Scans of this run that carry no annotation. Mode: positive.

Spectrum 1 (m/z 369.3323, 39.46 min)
strong (>30%): 369.331
medium (5-30%): 95.084 97.100 109.100 111.115 123.115 313.306 324.322 327.073
weak (<5%): 102.090 103.074 107.085 117.089 121.099 125.094 125.131 135.115 137.131 139.110 149.131 151.146 163.146 187.166 215.197 243.228 261.064 277.284 295.295

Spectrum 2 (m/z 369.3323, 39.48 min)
strong (>30%): 295.291 313.294 327.157 351.298
medium (5-30%): 81.110 95.128 97.033 123.033 137.096 151.141 165.143 259.150 277.326 281.091 287.231 309.144 311.112 324.345 325.070 328.159 333.241 352.232
weak (<5%): 102.978 113.082 155.128 193.232 323.255 337.179

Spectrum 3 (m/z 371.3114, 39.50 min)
strong (>30%): 241.097 259.128
medium (5-30%): 128.991 147.008 195.005 328.969 353.150 355.027
weak (<5%): 111.070 295.000 311.113 313.236 315.253 329.985 354.105

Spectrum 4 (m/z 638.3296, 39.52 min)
strong (>30%): 526.176 582.238
medium (5-30%): 393.081 394.084 525.172 581.233
weak (<5%): 106.887 112.047 128.053 133.123 184.067 248.165 283.259 311.289 335.034 337.017 338.020 431.168 470.112

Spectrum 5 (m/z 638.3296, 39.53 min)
strong (>30%): 582.271
medium (5-30%): 581.195 620.393 621.431
weak (<5%): 311.312 431.271 432.216

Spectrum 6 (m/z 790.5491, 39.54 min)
strong (>30%): 184.071
medium (5-30%): 185.074 314.081
weak (<5%): 93.073 154.094 186.075 230.804 349.099 474.328 605.548 638.475

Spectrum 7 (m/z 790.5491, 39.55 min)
strong (>30%): 605.610
medium (5-30%): 184.128 462.087 591.454 607.771 715.798 731.617 760.662 772.490 773.664 781.178 782.021
weak (<5%): 185.086 314.189 330.025 398.457 435.259 436.195 449.360 506.180 509.322 586.389 628.601 649.549 672.557 729.461 734.443 747.589

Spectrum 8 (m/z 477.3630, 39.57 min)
strong (>30%): 459.363 460.376
medium (5-30%): 345.282 349.273 351.223 370.831 380.709 416.296 417.298 433.049 434.292 441.343 448.241
weak (<5%): 168.004 193.115 221.145 261.252 271.128 290.048 333.765 363.420 365.420 369.193 381.402 406.129 419.255 429.707 436.278

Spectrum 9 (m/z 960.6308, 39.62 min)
strong (>30%): 591.215 755.765 798.562 873.542 875.429 883.826 886.665 899.566 900.325 902.479 924.568 942.562 943.680
medium (5-30%): 341.370 465.271 592.292 659.609 675.503 684.219 737.818 751.727 799.658 822.722 828.217 841.756 888.830 895.131 916.112

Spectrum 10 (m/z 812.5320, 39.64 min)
strong (>30%): 207.957 605.663 627.574 714.627 725.589
medium (5-30%): 184.053 376.404 629.967 645.494 680.528 753.861 754.779 756.459 768.428 769.478 784.532 794.047 794.826 796.698
weak (<5%): 295.009 371.219 528.302 548.308 566.031 569.577 594.262 672.558 752.505

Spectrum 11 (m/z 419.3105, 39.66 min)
strong (>30%): 127.078 275.073 293.135
medium (5-30%): 85.103 148.964 261.211 289.252
weak (<5%): 113.100 141.109 166.987 307.252

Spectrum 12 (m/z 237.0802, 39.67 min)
strong (>30%): 116.967 195.033
medium (5-30%): 134.977 237.080
weak (<5%): 152.987

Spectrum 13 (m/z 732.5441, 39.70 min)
strong (>30%): 183.994
medium (5-30%): 547.501 549.608 673.526 714.520
weak (<5%): 339.414 494.407 587.551 591.497 647.222 672.721 676.466 687.858 697.482 715.444

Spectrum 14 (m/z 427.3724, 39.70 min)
strong (>30%): 101.058 111.043 129.053
medium (5-30%): 194.993 210.988 228.998 265.070 281.065
weak (<5%): 95.085 147.063 197.009 213.003 263.055 269.207 279.051 279.085 295.078 295.148 297.059 347.150

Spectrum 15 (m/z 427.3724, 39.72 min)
strong (>30%): 269.165
medium (5-30%): 128.992 287.243 409.343
weak (<5%): 111.104 141.148 410.316

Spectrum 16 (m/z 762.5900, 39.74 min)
strong (>30%): 184.025 577.534
medium (5-30%): 185.080 480.329 621.567 719.498 744.583
weak (<5%): 339.385 424.328 523.394 524.446 578.463 616.459 643.607 664.428 702.483 704.574 745.565

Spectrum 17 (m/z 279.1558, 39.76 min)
strong (>30%): 149.037 205.131 261.216
medium (5-30%): 167.032 203.223 243.229 251.126
weak (<5%): 113.106 163.199 169.097 187.101 209.131 219.097 223.199 233.248 234.856 237.266 252.161 256.157 262.030 263.864

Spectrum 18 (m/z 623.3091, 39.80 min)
strong (>30%): 623.308
medium (5-30%): 184.071 271.202 272.205 434.151 435.154 511.183
weak (<5%): 117.008 147.115 185.074 215.139 216.143 223.049 224.051 244.994 273.208 279.111 280.114 281.116 336.175 337.178 378.091 379.091 433.147 454.119 455.121 510.181 567.241

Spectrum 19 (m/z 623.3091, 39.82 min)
strong (>30%): 511.251 566.237 567.230
medium (5-30%): 271.260 272.271 335.389 337.192 435.219 510.273
weak (<5%): 184.113 215.109 241.225 242.281 243.217 254.058 273.197 280.093 336.242 434.160 509.232 563.366 565.006 567.977 570.845 593.492 605.450 606.441

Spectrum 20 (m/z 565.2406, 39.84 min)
strong (>30%): 117.008 223.049 279.110 453.116 509.177 565.239
medium (5-30%): 104.106 147.019 159.078 215.140 271.202 307.105 321.024 335.173 363.168 377.086 397.053 479.167 535.227
weak (<5%): 147.115 171.136 193.037 195.034 213.161 241.059 243.171 251.042 424.380

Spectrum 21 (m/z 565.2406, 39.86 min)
strong (>30%): 509.235 547.431
medium (5-30%): 271.292 279.231 335.235 371.151 424.438 453.122 546.554 548.375
weak (<5%): 215.165 241.259 504.615 505.440 506.209 507.370 508.297 510.468 522.099 524.364 535.359

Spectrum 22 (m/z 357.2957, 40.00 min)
strong (>30%): 115.038 227.922 316.854 339.340
medium (5-30%): 118.085 237.917 267.964 276.812 287.002 298.842 326.849 338.337
weak (<5%): 90.099 95.084 99.061 104.070 109.100 116.909 127.133 179.030 181.922 281.871 296.291

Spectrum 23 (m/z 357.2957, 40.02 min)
strong (>30%): 115.010 245.094 339.279
medium (5-30%): 113.154 133.056 227.013 340.246 348.745
weak (<5%): 87.107 233.172 247.290 261.271 265.290 269.176 283.298 295.006 297.209 298.089 312.959 314.022 315.145 330.200

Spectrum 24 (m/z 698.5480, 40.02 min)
strong (>30%): 264.265
medium (5-30%): 146.980 252.265 282.275 493.418 515.400 518.486 520.502
weak (<5%): 184.071 272.254 506.484 536.495

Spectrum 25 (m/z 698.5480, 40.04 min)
strong (>30%): 518.495 536.511 639.388
medium (5-30%): 264.265 515.424 520.642 680.772
weak (<5%): 272.257 506.522 600.540 642.348

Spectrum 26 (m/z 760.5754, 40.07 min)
strong (>30%): 183.959
medium (5-30%): 522.428 575.585 619.541 742.542
weak (<5%): 496.390 504.334 505.268 601.618 743.560 760.566

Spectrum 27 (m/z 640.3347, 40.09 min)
strong (>30%): 516.552 542.370 554.917 584.338 622.613
medium (5-30%): 173.956 231.017 253.169 272.734 280.174 285.276 309.223 384.327 446.207 506.030 517.494 520.042 529.153 543.074 555.704 577.536 583.338 596.044 597.338 604.083 611.624 628.150 630.899

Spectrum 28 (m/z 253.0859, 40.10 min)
strong (>30%): 108.925 116.966 168.982 195.033 229.921
medium (5-30%): 95.084 109.100 121.100 123.115 126.935 132.961 139.110 150.954 150.971 193.000 196.167 211.028 217.191 235.200 239.916
weak (<5%): 100.958 135.115 137.131 197.115 232.037 235.125 235.144 235.162

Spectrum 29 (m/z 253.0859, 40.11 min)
strong (>30%): 193.059 194.975 211.000 235.123
medium (5-30%): 174.984 196.106 207.176 217.197
weak (<5%): 123.094 133.065 143.051 151.181 153.054 169.051 177.050 183.186 236.110 237.093

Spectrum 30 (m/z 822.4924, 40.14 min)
strong (>30%): 386.163 604.327
medium (5-30%): 184.071 219.171 343.158 822.490

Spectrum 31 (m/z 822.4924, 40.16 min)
strong (>30%): 386.115 604.303
weak (<5%): 605.278 763.671 804.654

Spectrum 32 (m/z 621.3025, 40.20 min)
strong (>30%): 565.276
medium (5-30%): 509.196
weak (<5%): 377.073 591.297

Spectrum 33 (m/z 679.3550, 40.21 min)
strong (>30%): 184.064 661.459 662.476
medium (5-30%): 184.976 305.183 398.467 479.583 491.698 507.473 536.379 539.545 561.454 575.392 584.728 604.870 619.193 621.528 644.426 647.404 651.774 660.680
weak (<5%): 423.275 429.409 485.124 509.174 533.887 538.055 564.520

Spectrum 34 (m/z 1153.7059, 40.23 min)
strong (>30%): 943.999 1109.877 1144.639
medium (5-30%): 229.088 276.316 368.807 503.026 713.885 787.100 799.084 835.923 844.578 884.518 962.035 968.646 1034.396 1068.646 1083.798 1095.774 1103.518 1105.752 1135.541 1138.319 1141.146 1147.437
weak (<5%): 410.473 1013.426 1093.951

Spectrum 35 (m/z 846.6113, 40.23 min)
strong (>30%): 184.071
medium (5-30%): 227.015 264.264 265.268 661.606 663.490 787.471
weak (<5%): 132.823 179.961 225.017 231.219 287.884 297.335 587.863 609.006 643.822 661.334 680.382 842.124

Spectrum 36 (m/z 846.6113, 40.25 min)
strong (>30%): 661.681 787.630 828.600 846.616
medium (5-30%): 184.069 265.286 504.578 521.526 522.675 663.307 684.093 684.723 689.527 742.665 746.396 759.586 761.693 764.874 772.696 788.673 803.604 814.378
weak (<5%): 463.141 503.597 510.542 585.598 639.863 688.705

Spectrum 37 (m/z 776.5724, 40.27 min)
strong (>30%): 184.003 758.581
medium (5-30%): 186.071 494.262 496.524 522.249 538.278 576.375 591.580 603.699 604.551 689.498 717.587 719.886 754.983 759.595
weak (<5%): 184.974 310.789 442.423 488.290 630.404 643.365 678.529 687.130 691.900 713.686 733.617 745.285

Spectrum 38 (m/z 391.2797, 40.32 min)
strong (>30%): 148.993 279.175
medium (5-30%): 113.127 167.030 261.204 373.319
weak (<5%): 251.108 260.244

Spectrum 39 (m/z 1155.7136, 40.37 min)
strong (>30%): 946.008 1098.956 1099.580
medium (5-30%): 433.883 443.124 445.785 491.040 590.661 625.778 638.566 685.687 796.239 844.132 866.333 993.855 1014.861 1019.608 1020.861 1057.472 1070.409 1091.535 1097.771 1115.204 1118.709 1120.998 1124.516 1128.478 1138.988

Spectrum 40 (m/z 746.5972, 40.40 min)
strong (>30%): 184.017
medium (5-30%): 364.238 605.542 649.530 728.614 729.654
weak (<5%): 185.047 383.342 390.226 547.439 561.578 702.181 703.342

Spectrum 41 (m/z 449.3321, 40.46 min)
strong (>30%): 393.173 431.324
medium (5-30%): 142.173 154.945 189.058 191.114 196.973 239.171 265.971 293.817 313.238 319.308 323.387 346.719 351.197 357.315 361.312 363.194 364.091 367.245 368.299 389.181 390.180 391.202 403.428 405.304 417.213 432.254

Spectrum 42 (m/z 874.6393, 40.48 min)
strong (>30%): 184.071
medium (5-30%): 106.888 140.872 198.977 207.224 260.906 276.784 304.832 325.222 386.253 405.874 488.501 489.321 689.642 774.171 774.258 787.427 789.453 804.251 829.508

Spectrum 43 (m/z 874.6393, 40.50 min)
strong (>30%): 689.818
medium (5-30%): 506.431 592.472 787.478 789.438 798.681 815.652 830.344 842.682 844.431 856.610 857.566
weak (<5%): 184.084 261.191 485.267 505.276 590.279 605.582 624.918 683.262 733.224 754.739 756.848 767.623 776.468 790.133 811.769 814.507

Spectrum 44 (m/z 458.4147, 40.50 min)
strong (>30%): 174.146 325.306 458.414
medium (5-30%): 98.095 116.106 156.136

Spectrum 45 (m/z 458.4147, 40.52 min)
strong (>30%): 174.070 325.290 441.389
medium (5-30%): 400.289 416.448 440.432
weak (<5%): 326.355 338.963 373.027 382.430 398.178 399.354 413.254 414.738

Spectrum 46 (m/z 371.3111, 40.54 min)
strong (>30%): 259.126
medium (5-30%): 128.977 146.991 194.962 241.062 329.001 353.117 355.071
weak (<5%): 110.948 294.913 311.149 330.088 354.184

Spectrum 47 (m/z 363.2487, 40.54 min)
strong (>30%): 149.021 363.248
medium (5-30%): 95.084 109.100 123.079 128.954 133.085 159.109 161.994 184.197 201.961 251.043 307.104 322.848
weak (<5%): 98.953

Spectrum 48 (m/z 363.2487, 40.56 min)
strong (>30%): 247.073
medium (5-30%): 99.126 148.984 265.164 307.259 345.253 346.187
weak (<5%): 123.103 201.011 223.205 303.067 305.298 321.182 327.153 335.197 355.218

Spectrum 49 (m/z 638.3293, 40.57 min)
strong (>30%): 582.238
medium (5-30%): 337.019 393.081 394.085 525.175 526.176 581.233
weak (<5%): 106.893 283.258 338.025 470.116 608.802

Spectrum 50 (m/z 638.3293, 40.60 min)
strong (>30%): 582.282
medium (5-30%): 581.333 621.422
weak (<5%): 525.238 595.315 620.366 629.563

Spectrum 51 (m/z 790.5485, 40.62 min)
strong (>30%): 605.576 731.597
medium (5-30%): 184.069 281.131 433.266 477.138 487.231 488.360 545.560 573.379 591.434 649.561 667.587 691.608 705.384 712.899 716.649 728.098 729.601 730.566 747.422 759.892 772.249 772.909 773.544
weak (<5%): 199.039 424.136 675.569

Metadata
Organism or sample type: Homo sapiens
Acquired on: LTQ Orbitrap Velos
Extract: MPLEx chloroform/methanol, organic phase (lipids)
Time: 48 h
Material: cultured lung cells, lipid extract
Strain: Calu-3
Treatment: mock infection
Method: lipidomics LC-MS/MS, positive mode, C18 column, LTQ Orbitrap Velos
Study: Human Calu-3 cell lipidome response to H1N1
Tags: omics, lipidomics, H7N9
